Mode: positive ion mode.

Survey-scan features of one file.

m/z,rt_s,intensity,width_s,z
202.122,341,2.7e2,6,-
369.111,344,3.7e2,7,1
809.313,345,2.3e2,8,1
532.036,354,2.5e2,8,1
875.270,354,2.4e2,6,1
236.107,354,1.0e3,8,-
398.158,354,7.7e2,7,1
451.070,354,4.0e2,9,1
138.125,354,2.3e2,8,-
237.114,354,1.9e2,7,-
218.100,354,1.5e2,9,1
619.265,357,1.8e2,4,1
543.199,380,2.7e2,10,-
525.187,380,1.8e2,10,1
158.959,432,2.6e2,346,-
432.231,533,1.6e2,37,-
387.166,534,2.3e3,32,-
404.199,534,9.0e2,11,1
790.371,534,7.0e2,8,1
388.176,535,8.9e2,18,1
105.068,535,3.9e2,17,1
466.214,535,2.7e2,8,1
267.118,535,2.5e2,16,1
121.063,535,2.4e2,17,1
474.241,535,2.8e2,14,-
418.214,538,3.5e2,39,1
346.289,600,1.9e2,27,1
280.258,840,1.6e2,24,-
256.256,877,6.3e2,17,1
637.297,878,9.3e2,10,-
638.301,880,3.5e2,11,-
654.324,884,2.3e2,10,1
563.542,890,2.2e2,7,-
282.253,892,1.9e3,13,-
284.285,896,1.7e2,16,-
265.248,897,3.1e2,15,-
282.758,897,3.0e2,13,-
283.273,898,9.8e2,15,-
282.680,898,4.0e2,12,-
563.539,899,2.3e2,6,1
139.986,914,3.1e2,57,-
143.961,914,1.5e2,5,-
482.436,915,1.9e2,7,-
112.014,919,5.1e2,57,-
554.171,919,2.2e2,7,-
568.185,919,2.0e2,8,-
111.014,919,9.1e2,113,-
111.520,920,1.9e2,48,-
371.094,920,5.0e2,8,1
143.959,922,1.7e2,39,-
528.410,923,1.5e2,36,-
100.507,924,2.8e2,46,-
496.461,929,1.7e2,3,-
508.474,930,1.6e2,24,-
184.983,931,2.4e2,81,-
528.407,931,1.6e2,11,-
614.486,932,1.5e2,5,-
482.431,933,1.9e2,4,-
528.414,936,1.8e2,8,-
508.471,937,1.5e2,6,-
522.490,940,1.7e2,30,-
338.336,941,1.5e2,13,1
564.530,942,1.6e2,4,-
520.474,944,1.5e2,26,-
496.467,945,1.7e2,5,1
454.379,945,1.7e2,14,-
524.499,946,1.8e2,4,1
482.431,948,2.1e2,3,-
548.503,948,2.0e2,52,-
508.473,948,1.6e2,38,-
522.490,949,1.8e2,19,-
520.469,949,1.5e2,26,-
395.214,949,2.1e2,10,1
524.505,949,1.9e2,29,-
574.516,950,1.5e2,22,-
524.500,951,1.6e2,10,-
538.521,952,1.8e2,56,1
550.520,952,1.9e2,39,-
576.533,952,1.6e2,28,-
408.922,953,1.5e2,8,-
570.458,954,1.9e2,57,1
536.501,954,1.8e2,72,1
529.421,954,1.7e2,41,-
496.455,954,1.7e2,6,-
510.487,954,1.6e2,4,-
564.533,955,1.9e2,46,-
534.488,955,1.6e2,44,-
590.548,955,1.5e2,22,-
454.375,956,1.6e2,5,-
551.515,957,1.5e2,8,-
510.477,957,1.7e2,3,-
562.520,957,1.6e2,12,-
576.536,958,1.6e2,7,-
284.283,959,1.4e3,7,-
285.293,959,4.0e2,8,1
531.430,959,1.8e2,6,-
548.502,959,1.6e2,22,-
552.535,960,1.7e2,32,-
600.497,960,1.6e2,4,-
529.427,960,1.6e2,4,-
